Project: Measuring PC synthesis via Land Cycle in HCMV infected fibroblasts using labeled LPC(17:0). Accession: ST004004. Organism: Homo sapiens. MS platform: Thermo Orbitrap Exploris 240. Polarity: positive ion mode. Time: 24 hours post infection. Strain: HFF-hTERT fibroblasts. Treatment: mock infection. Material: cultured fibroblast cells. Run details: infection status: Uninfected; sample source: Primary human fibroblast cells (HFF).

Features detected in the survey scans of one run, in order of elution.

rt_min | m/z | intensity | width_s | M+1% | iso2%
1.48 | 762.620 | 2.9e5 | 12 | - | -
1.48 | 488.655 | 2.8e5 | 21 | - | -
1.48 | 546.614 | 2.8e5 | 12 | - | -
1.48 | 1018.270 | 2.6e5 | 17 | - | -
1.48 | 1295.194 | 2.4e5 | 12 | - | -
1.48 | 1012.278 | 1.8e5 | 16 | - | -
1.48 | 1286.246 | 1.7e5 | 10 | - | -
1.48 | 1276.334 | 1.6e5 | 8 | - | -
1.48 | 1278.332 | 1.6e5 | 8 | - | -
1.48 | 755.459 | 1.4e5 | 7 | - | -
1.48 | 753.670 | 1.4e5 | 7 | - | -
1.48 | 1302.074 | 1.3e5 | 16 | - | -
1.48 | 751.465 | 1.2e5 | 7 | - | -
1.48 | 1316.052 | 1.2e5 | 16 | - | -
1.48 | 370.259 | 1.2e5 | 11 | - | -
1.48 | 846.391 | 1.2e5 | 12 | - | -
1.48 | 780.962 | 1.2e5 | 6 | 59 | 52
1.48 | 1297.118 | 1.1e5 | 9 | - | -
1.48 | 720.489 | 1.1e5 | 16 | - | -
1.48 | 773.566 | 1.1e5 | 12 | - | -
1.48 | 1294.233 | 9.9e4 | 10 | - | -
1.48 | 790.429 | 9.6e4 | 19 | - | -
1.48 | 1066.799 | 9.5e4 | 5 | - | -
1.48 | 1277.370 | 9.3e4 | 10 | - | -
1.48 | 1372.013 | 8.8e4 | 16 | - | -
1.48 | 1274.337 | 8.7e4 | 10 | - | -
1.48 | 695.504 | 8.7e4 | 7 | - | -
1.48 | 771.495 | 8.3e4 | 12 | - | -
1.48 | 1284.323 | 8.3e4 | 11 | - | -
1.48 | 1289.278 | 7.9e4 | 13 | - | -
1.48 | 376.732 | 7.8e4 | 19 | - | -
1.48 | 1064.320 | 7.7e4 | 6 | - | -
1.48 | 1287.207 | 7.7e4 | 11 | - | -
1.48 | 602.575 | 7.7e4 | 20 | - | -
1.48 | 1298.634 | 7.4e4 | 5 | 80 | -
1.48 | 1037.819 | 7.0e4 | 6 | - | -
1.48 | 1055.408 | 6.6e4 | 6 | - | -
1.48 | 1070.793 | 6.3e4 | 7 | - | -
1.48 | 1216.170 | 5.9e4 | 7 | 118 | -
1.48 | 756.703 | 5.9e4 | 11 | - | -
